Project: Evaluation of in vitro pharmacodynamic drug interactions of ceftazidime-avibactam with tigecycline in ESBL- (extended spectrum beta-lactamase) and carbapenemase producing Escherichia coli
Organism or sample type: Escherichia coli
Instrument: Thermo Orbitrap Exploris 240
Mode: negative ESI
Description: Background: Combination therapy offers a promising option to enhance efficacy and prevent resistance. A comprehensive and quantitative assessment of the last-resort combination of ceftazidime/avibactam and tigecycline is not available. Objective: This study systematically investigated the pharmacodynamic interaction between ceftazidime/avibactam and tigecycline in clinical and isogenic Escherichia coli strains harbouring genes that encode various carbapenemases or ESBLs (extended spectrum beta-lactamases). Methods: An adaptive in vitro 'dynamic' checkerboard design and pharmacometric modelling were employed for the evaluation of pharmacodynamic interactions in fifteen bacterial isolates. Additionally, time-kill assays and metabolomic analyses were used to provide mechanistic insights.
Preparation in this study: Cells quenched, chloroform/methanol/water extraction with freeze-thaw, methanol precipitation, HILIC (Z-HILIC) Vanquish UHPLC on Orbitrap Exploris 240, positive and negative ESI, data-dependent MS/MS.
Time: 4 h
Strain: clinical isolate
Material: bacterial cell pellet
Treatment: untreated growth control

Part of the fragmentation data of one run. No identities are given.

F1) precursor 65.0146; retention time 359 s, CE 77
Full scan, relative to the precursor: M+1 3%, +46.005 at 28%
48.0053 = 6, 65.0146 = 100

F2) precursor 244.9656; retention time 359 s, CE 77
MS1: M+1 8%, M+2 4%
51.1529 = 13, 54.9812 = 18, 59.0139 = 100, 72.7509 = 16, 146.7599 = 18, 166.5477 = 16
215.8945 = 14

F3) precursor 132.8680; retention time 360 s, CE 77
49.2804 = 2, 73.8104 = 2, 81.0032 = 1, 83.2216 = 1, 85.5350 = 1, 121.7168 = 1
132.8682 = 100

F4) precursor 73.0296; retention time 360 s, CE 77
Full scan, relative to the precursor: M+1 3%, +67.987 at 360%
41.1399 = 5, 73.0297 = 100

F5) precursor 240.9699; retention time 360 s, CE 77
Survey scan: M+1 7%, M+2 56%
50.2366 = 6, 50.3135 = 6, 57.2229 = 6, 59.0139 = 100, 94.2918 = 7, 188.6742 = 7

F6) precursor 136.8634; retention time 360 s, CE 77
136.8629 = 15, 137.1048 = 100

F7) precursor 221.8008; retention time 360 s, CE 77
49.8132 = 17, 118.2607 = 18, 123.9019 = 100, 175.6236 = 15, 176.3890 = 14, 177.1584 = 16

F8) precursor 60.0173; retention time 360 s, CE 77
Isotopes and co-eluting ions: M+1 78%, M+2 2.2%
60.0173 = 100

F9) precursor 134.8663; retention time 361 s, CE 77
54.9693 = 2, 110.2330 = 2, 134.8658 = 100

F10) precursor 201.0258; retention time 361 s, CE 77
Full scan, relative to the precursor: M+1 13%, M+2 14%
59.0139 = 100, 88.0407 = 3, 157.0358 = 6, 201.0265 = 4

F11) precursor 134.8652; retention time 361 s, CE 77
44.9903 = 1, 92.8890 = 1, 125.1231 = 2, 134.8656 = 100

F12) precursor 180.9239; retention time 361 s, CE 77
72.2717 = 14, 79.0417 = 15, 83.0253 = 100, 133.5821 = 15, 180.9240 = 19

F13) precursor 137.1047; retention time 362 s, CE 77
46.0017 = 1, 93.0467 = 1, 94.9807 = 1, 137.1048 = 100

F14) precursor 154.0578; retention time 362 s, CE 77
47.9995 = 100, 154.0579 = 3

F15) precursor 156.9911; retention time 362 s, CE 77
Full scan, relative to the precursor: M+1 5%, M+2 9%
59.0139 = 100, 68.0448 = 5, 112.9231 = 8

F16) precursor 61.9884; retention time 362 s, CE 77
45.9935 = 7, 61.9885 = 100

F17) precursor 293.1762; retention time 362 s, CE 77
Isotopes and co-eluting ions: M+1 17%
66.0181 = 3, 71.0142 = 8, 192.1173 = 8, 193.1598 = 6, 220.1473 = 55, 221.1550 = 100
221.1822 = 6, 236.1055 = 57, 236.1334 = 4

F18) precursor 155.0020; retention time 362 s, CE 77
42.5304 = 64, 43.0431 = 71, 44.8796 = 82, 47.6110 = 69, 48.9990 = 100, 61.6569 = 71
140.6208 = 77

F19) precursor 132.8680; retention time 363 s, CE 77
40.3185 = 1, 40.3415 = 1, 48.4826 = 1, 132.8681 = 100

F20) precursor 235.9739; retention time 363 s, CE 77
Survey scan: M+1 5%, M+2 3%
56.9748 = 6, 59.0139 = 100, 100.8749 = 6, 136.1796 = 5, 154.0578 = 13, 192.1158 = 10

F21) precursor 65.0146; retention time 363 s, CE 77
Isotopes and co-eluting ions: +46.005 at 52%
41.6253 = 6, 65.0146 = 100

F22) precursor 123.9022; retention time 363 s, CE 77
45.2884 = 6, 56.3223 = 6, 64.1109 = 7, 72.2262 = 8, 90.5465 = 6, 94.0300 = 10
101.4953 = 8, 123.9024 = 100

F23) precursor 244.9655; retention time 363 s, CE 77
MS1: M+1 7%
59.0140 = 100, 89.9771 = 17, 183.1995 = 18, 224.8981 = 18

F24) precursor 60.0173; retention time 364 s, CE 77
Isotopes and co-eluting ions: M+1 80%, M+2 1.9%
60.0173 = 100

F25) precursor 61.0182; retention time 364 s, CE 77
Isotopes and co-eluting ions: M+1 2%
61.0182 = 100

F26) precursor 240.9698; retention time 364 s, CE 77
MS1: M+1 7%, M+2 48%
59.0139 = 100, 66.1225 = 6, 77.4372 = 6, 150.2457 = 6

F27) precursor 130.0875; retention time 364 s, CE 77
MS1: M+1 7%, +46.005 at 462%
60.8992 = 5, 130.0875 = 100

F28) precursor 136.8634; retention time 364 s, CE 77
76.9697 = 6, 93.0347 = 12, 136.8633 = 100

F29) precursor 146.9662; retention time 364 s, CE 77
61.9885 = 100, 66.0794 = 3, 71.0503 = 14

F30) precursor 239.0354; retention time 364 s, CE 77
59.0140 = 11, 61.9885 = 100, 76.8960 = 11

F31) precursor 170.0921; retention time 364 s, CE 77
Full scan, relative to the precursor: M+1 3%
72.0093 = 74, 109.0760 = 14, 153.0656 = 100, 170.0914 = 59

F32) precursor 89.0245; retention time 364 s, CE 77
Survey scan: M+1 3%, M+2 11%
43.0191 = 44, 89.0245 = 100

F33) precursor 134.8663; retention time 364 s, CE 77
42.9849 = 2, 43.4300 = 2, 44.3484 = 2, 61.5321 = 2, 61.5362 = 2, 134.8656 = 100

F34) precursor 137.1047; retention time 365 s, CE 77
71.0091 = 1, 93.0347 = 3, 137.1048 = 100

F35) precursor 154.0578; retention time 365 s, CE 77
47.9995 = 100, 83.9793 = 1, 105.0514 = 3, 117.9359 = 1, 154.0579 = 3

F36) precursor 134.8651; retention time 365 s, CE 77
51.9014 = 2, 58.0774 = 2, 134.8657 = 100

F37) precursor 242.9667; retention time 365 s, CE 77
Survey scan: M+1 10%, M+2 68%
59.0139 = 100, 62.2410 = 10, 68.4487 = 9, 74.8714 = 9

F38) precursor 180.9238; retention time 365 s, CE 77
80.9171 = 64, 83.0253 = 100, 112.9230 = 30

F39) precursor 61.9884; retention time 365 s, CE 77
45.9935 = 6, 61.9885 = 100

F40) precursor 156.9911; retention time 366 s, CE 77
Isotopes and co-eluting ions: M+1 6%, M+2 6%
59.0140 = 100, 87.5837 = 6, 88.0519 = 6

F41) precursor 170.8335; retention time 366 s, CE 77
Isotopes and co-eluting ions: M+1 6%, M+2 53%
89.3741 = 6, 96.7549 = 6, 170.8335 = 100

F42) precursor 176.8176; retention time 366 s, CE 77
45.1311 = 8, 71.1876 = 9, 78.9188 = 52, 84.3622 = 9, 84.3687 = 10, 95.2317 = 10
176.8174 = 100

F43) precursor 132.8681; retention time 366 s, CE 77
41.9684 = 3, 48.3446 = 4, 60.9551 = 3, 132.8681 = 100

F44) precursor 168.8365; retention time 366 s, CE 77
49.2533 = 8, 112.7367 = 7, 145.6624 = 8, 168.8367 = 100

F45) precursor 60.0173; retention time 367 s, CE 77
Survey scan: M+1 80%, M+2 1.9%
60.0173 = 100

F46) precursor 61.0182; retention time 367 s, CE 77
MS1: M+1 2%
61.0182 = 100

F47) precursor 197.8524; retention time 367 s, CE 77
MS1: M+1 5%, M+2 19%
45.9934 = 3, 61.9885 = 100, 76.0565 = 3, 186.2341 = 3

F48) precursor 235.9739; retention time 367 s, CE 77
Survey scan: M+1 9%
53.9535 = 8, 59.0140 = 100, 130.8589 = 7, 154.0578 = 31, 192.1160 = 7

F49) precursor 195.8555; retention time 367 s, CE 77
46.0079 = 3, 48.6451 = 3, 49.7151 = 3, 61.9885 = 100, 154.2315 = 3

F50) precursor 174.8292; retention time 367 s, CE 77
64.0404 = 8, 103.9988 = 9, 142.0474 = 10, 174.8292 = 100

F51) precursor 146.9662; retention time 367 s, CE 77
45.9936 = 4, 61.9885 = 100
